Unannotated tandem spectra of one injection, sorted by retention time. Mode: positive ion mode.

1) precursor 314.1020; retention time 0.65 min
strong (>30%): 52.024 65.031 77.030 120.027 132.028 153.049 154.045 207.041 208.047
medium (5-30%): 80.000 92.038 115.040 139.039 149.026 151.033 152.043 167.047 180.055 196.053 235.033 236.037 252.036

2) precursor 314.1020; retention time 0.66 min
strong (>30%): 52.024 53.032 65.029 77.030 80.040 104.036 106.015 152.042 153.036 167.051 207.040 208.046 240.037 252.036
medium (5-30%): 115.039 118.022 120.032 132.027 154.044 180.056 192.052 206.033

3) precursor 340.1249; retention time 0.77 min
strong (>30%): 119.012 135.039 162.045
medium (5-30%): 55.029 56.037 57.021 67.017 69.034 70.999 81.027 82.023 92.005 94.022 99.998 107.025 108.035 115.031 118.015 121.027 121.050 136.035 163.048

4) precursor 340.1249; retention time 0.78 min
strong (>30%): 119.010 135.039 162.042
medium (5-30%): 55.008 56.953 65.024 67.014 68.035 69.032 77.023 83.957 92.007 94.001 94.024 108.033 118.015 120.014 121.022 151.016 159.061 163.047 170.031

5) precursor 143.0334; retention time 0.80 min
strong (>30%): 49.995 51.003 61.994 63.001 73.991 77.016 89.015
medium (5-30%): 51.973 52.006 54.997 55.914 56.029 63.996 64.006 65.017 68.977 72.916 90.024 115.031 116.033 130.039

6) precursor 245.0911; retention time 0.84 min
strong (>30%): 65.026 77.022 91.036
medium (5-30%): 51.013 66.030 78.019 79.026 92.043 103.033 115.031 118.039 167.036 171.037
weak (<5%): 53.028 68.032 107.036 116.026 157.055 183.027

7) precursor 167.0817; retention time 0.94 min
strong (>30%): 50.004 53.029 54.023 66.020 67.027 80.034 81.028 121.049
medium (5-30%): 56.038 65.028 82.035 113.014 115.027
weak (<5%): 63.009

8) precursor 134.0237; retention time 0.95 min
strong (>30%): 50.005 51.012
medium (5-30%): 52.009 52.016 53.926 55.019 63.009 64.914 64.998 68.017 74.994 77.010 77.022 79.024 94.008
weak (<5%): 54.023 68.981 77.999

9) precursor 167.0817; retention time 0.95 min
strong (>30%): 52.007 53.027 54.023 56.039 63.009 66.019 79.011 80.032 81.027 85.997 96.034 107.037 113.016
medium (5-30%): 62.003 65.025 78.025 88.012 89.023 94.041 121.055 126.017

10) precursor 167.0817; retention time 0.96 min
strong (>30%): 53.029 54.021 65.012 67.028 81.029 107.035
medium (5-30%): 51.012 52.008 63.008 66.021 85.996 89.021 92.027 93.025 93.041 115.034 119.032 139.022
weak (<5%): 121.047 140.020

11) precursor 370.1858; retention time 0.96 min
strong (>30%): 78.018 80.034 124.013
medium (5-30%): 53.028 55.006 64.997 73.013 77.023 81.035 86.041 92.028 106.007 109.042 120.029 121.996 125.017 130.036 134.019 136.007 154.028 160.044
weak (<5%): 123.064

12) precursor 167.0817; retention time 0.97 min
strong (>30%): 53.028 54.022 81.029 89.021
medium (5-30%): 52.009 62.002 63.011 65.011 67.012 67.040 68.023 70.048 77.020 78.018 79.026 85.989 87.004 97.994 107.038 108.046 110.990 140.020

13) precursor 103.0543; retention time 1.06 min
strong (>30%): 50.009 51.017
medium (5-30%): 51.004 60.999 72.998 74.005

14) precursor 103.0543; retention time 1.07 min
strong (>30%): 50.009
medium (5-30%): 51.017 61.000
weak (<5%): 74.007

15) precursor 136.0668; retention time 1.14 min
strong (>30%): 51.016 63.013 65.004 67.032 77.028
medium (5-30%): 53.005 55.020 62.007 65.028 67.041 74.002 75.011 80.037 91.029 117.038
weak (<5%): 52.019

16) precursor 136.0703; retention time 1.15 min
strong (>30%): 51.016 53.031 55.020 65.003
medium (5-30%): 50.010 53.005 62.007 63.014 74.003 77.109 80.040
weak (<5%): 94.053

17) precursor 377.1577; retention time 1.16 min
strong (>30%): 201.026 216.047
medium (5-30%): 53.032 54.022 66.022 68.033 80.034 83.008 94.036 119.995 121.013 147.040 149.016 149.051 160.019 172.028 173.031 175.012 176.021 200.019 202.032 217.048

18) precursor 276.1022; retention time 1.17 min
strong (>30%): 51.014 65.029 77.025 126.023 127.032 128.038
medium (5-30%): 75.011 78.022 91.036 101.019 102.030 115.036 117.039 140.026 153.026 156.051 168.035 180.052 202.042 203.045 228.042 231.060

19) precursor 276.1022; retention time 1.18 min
strong (>30%): 51.016 65.032 75.014 77.030 78.035 101.026 127.039 128.046 202.052
medium (5-30%): 78.025 79.028 89.028 102.035 115.041 117.046 126.033 140.033 153.039 156.060 189.047 228.058 229.063

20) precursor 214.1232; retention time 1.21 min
strong (>30%): 92.025 94.036 115.022 127.020 128.028 152.022
medium (5-30%): 51.008 65.021 77.018 78.024 82.040 89.013 91.029 99.001 101.010 104.018 108.050 126.009 129.032 130.030 156.044 168.039

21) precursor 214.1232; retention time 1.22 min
strong (>30%): 65.021 77.018 89.014 115.023 127.019 128.027
medium (5-30%): 51.010 53.023 63.007 75.001 78.026 82.040 84.037 90.010 91.030 92.025 104.023 129.032 140.019 151.010 152.020 154.024

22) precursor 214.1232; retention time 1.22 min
strong (>30%): 65.022 127.021 128.028
medium (5-30%): 51.010 53.025 54.019 63.005 66.016 77.019 78.026 78.996 79.034 81.023 89.016 102.017 115.022 140.025 141.036 152.021 154.024 156.038 167.033

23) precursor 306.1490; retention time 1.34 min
strong (>30%): 77.019 91.032 107.022
medium (5-30%): 51.009 70.011 79.035 80.035 92.030 115.024 127.024 128.031 129.038 141.032 143.038 151.022 153.018 154.034 168.037 169.046 191.023 197.037 198.041

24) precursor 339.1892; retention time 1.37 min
strong (>30%): 51.012 52.021 55.044 64.015 70.052 77.025 89.024 91.036 103.037 107.031 108.061 116.027 117.038 120.023 143.036 151.029 165.041 167.040 177.031 206.046 207.055 253.117

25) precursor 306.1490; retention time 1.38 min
strong (>30%): 65.030 91.040
medium (5-30%): 53.030 66.033 77.027 82.000 103.038 115.037 127.036 128.043 141.048 144.035 152.038 165.046 166.041 167.049 170.036 184.047 186.062 193.046 196.054 214.055

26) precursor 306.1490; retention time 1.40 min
strong (>30%): 65.031 77.030 91.045 115.043 127.040 128.046 141.053 152.045 168.061
medium (5-30%): 51.017 66.036 83.049 116.043 117.043 129.053 151.039 154.049 165.050 167.053 182.073 184.089 210.069

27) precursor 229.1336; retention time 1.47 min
strong (>30%): 51.012 53.025 54.031 65.021 70.048 77.019 102.020 116.026
medium (5-30%): 54.021 55.005 55.023 70.010 81.012 91.030 101.011 104.024 107.020 127.022 129.028 140.017 151.017 155.017

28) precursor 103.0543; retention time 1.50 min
strong (>30%): 50.001 51.009
medium (5-30%): 60.991 72.985 73.994

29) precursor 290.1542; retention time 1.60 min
strong (>30%): 65.030 91.042 128.045
medium (5-30%): 77.028 92.046 115.036 127.037 129.052 130.049 141.050 152.039 153.043 154.045 170.077 196.049 197.055 198.065 210.061 211.072 212.080 227.048 272.070

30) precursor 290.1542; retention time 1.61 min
strong (>30%): 65.029 91.040 128.043
medium (5-30%): 51.016 63.013 77.027 92.043 94.050 106.047 115.038 127.033 129.048 141.046 142.057 152.039 154.044 169.061 170.072 183.039 198.062 211.069 212.071

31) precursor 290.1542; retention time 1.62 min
strong (>30%): 65.029 91.040 128.042
medium (5-30%): 77.026 80.046 89.022 115.036 127.035 129.047 154.043 155.038 168.053 182.066 195.069 197.053 198.062 203.056 212.070
weak (<5%): 66.032 78.022 141.048 169.064

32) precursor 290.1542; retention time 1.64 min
strong (>30%): 65.024 91.034 115.029 127.026 128.034 152.030
medium (5-30%): 51.011 53.027 55.042 77.021 92.038 97.953 107.024 116.034 141.040 153.040 154.036 165.036 166.035 167.038 168.045 182.055

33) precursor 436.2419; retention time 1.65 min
strong (>30%): 71.046 84.066 88.005 89.023 91.041 93.040 93.053 97.022 108.028 113.060 117.035 119.013 119.028 127.031 131.021 146.034 157.049 167.032 171.051 194.058 197.037 246.059

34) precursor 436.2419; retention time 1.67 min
strong (>30%): 55.047 65.029 68.968 70.057 80.039 81.059 82.055 86.084 91.043 93.062 105.058 110.020 117.055 127.043 130.049 131.061 134.022 136.059 229.059 233.077 238.095 343.090

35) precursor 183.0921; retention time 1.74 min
strong (>30%): 51.016 53.032 63.014 65.031 77.030
medium (5-30%): 54.028 61.000 66.027 76.010 78.035 80.041 89.027 90.039 102.030 103.040 113.025 126.032 127.039 128.038 139.036 140.035 154.042

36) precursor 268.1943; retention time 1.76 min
strong (>30%): 66.039 77.029 80.040 91.043 107.046 118.050 140.038 166.044 167.051 168.058
medium (5-30%): 65.031 75.013 78.035 93.046 115.041 116.039 117.041 128.042 139.035 156.061 182.067 195.066

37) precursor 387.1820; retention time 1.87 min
strong (>30%): 77.030 79.045 105.057
medium (5-30%): 78.035 80.048 91.045 103.042 106.060

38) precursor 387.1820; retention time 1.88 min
strong (>30%): 77.030 103.042 105.058
medium (5-30%): 79.045 106.060
weak (<5%): 51.018 91.042 140.030

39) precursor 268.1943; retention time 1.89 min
strong (>30%): 66.038 77.028 118.051 128.045 166.045 167.053 168.057
medium (5-30%): 65.031 80.041 89.030 90.036 91.030 91.043 93.046 107.047 117.043 133.060 140.032 140.045 154.046 169.066 183.071

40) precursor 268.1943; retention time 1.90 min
strong (>30%): 65.031 77.029 79.046 80.040 91.043 107.047 118.052 129.054 166.045 167.053 168.060
medium (5-30%): 66.038 90.035 115.039 117.040 127.039 128.045 139.039 140.034 154.045 155.050 196.089

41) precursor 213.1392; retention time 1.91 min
strong (>30%): 51.016 53.032 65.030 77.031 78.035 80.042 91.043 94.054 102.034 128.045
medium (5-30%): 52.013 54.026 54.038 89.027 103.038 114.031 115.038 116.040 117.046 127.038 135.081 146.042

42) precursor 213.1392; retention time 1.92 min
strong (>30%): 53.032 77.027 80.040
medium (5-30%): 51.017 63.014 65.033 68.043 78.038 89.028 91.028 91.040 94.051 102.032 107.046 109.063 115.037 121.061 127.037 128.048 135.074 167.030 180.058

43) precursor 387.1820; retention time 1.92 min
strong (>30%): 77.030 79.045 105.058
medium (5-30%): 51.017 65.032 91.044 103.042 106.061
weak (<5%): 80.049 93.058

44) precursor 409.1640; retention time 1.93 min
strong (>30%): 57.026 79.046 87.030 93.060 94.060 105.068 222.069 282.074
medium (5-30%): 71.053 167.053 219.079 250.085

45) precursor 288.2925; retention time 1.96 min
strong (>30%): 57.064 70.057
medium (5-30%): 79.041 92.036 106.072 165.049
weak (<5%): 55.051

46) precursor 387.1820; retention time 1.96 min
strong (>30%): 77.030 79.045 105.058
medium (5-30%): 91.044 103.042 106.061
weak (<5%): 53.031 57.027

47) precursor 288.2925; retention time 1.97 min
strong (>30%): 57.063 70.058
medium (5-30%): 53.031 55.034 55.049 58.067 62.055 88.066 106.070 139.033 174.976
weak (<5%): 60.037

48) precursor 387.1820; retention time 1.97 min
strong (>30%): 77.030 79.045 105.058
medium (5-30%): 91.044 93.060 103.043 106.060
weak (<5%): 55.049 78.033 104.046

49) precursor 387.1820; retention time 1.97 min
strong (>30%): 77.029 79.045 105.058
medium (5-30%): 55.011 80.047 91.043 93.058 103.043 106.061
weak (<5%): 57.063 65.031 119.034

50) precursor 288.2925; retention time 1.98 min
strong (>30%): 57.064 70.056
medium (5-30%): 55.037 55.047 56.049 58.069 68.038 71.079

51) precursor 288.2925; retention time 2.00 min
strong (>30%): 57.080 70.077
medium (5-30%): 54.043 55.050 55.063 56.060 58.082 71.080 88.091 143.098
weak (<5%): 77.054

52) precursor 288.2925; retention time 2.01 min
strong (>30%): 55.064 57.080 70.078
medium (5-30%): 55.051 68.063 88.091 271.162
weak (<5%): 51.032 56.058 58.077 71.079

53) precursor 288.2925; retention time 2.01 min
strong (>30%): 55.063 57.080 70.077
medium (5-30%): 55.051 56.058 58.075 58.083 68.061 71.080 88.090 91.068 117.075
weak (<5%): 74.076

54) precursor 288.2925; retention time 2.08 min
strong (>30%): 56.044 58.065 70.057
medium (5-30%): 77.029 127.034 219.032
weak (<5%): 60.039 74.051

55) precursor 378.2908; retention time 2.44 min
strong (>30%): 55.054 93.057 107.060 167.074 168.079 184.099
medium (5-30%): 94.060 103.053 108.067 117.043 118.053 119.061 169.084 183.090 185.103 195.090 211.111
weak (<5%): 70.065 80.048 92.048 166.063 210.102

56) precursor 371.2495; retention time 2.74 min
strong (>30%): 339.185 340.189
medium (5-30%): 157.088 158.095 182.096 184.112 325.170 341.192

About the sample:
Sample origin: Antarctic bacteria
Instrument: Agilent QTOF
Preparation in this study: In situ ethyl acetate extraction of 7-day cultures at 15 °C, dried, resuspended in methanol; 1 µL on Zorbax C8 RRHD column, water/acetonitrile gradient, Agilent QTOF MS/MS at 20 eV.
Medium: YES
Treatment: lipopolysaccharide (LPS)
Project: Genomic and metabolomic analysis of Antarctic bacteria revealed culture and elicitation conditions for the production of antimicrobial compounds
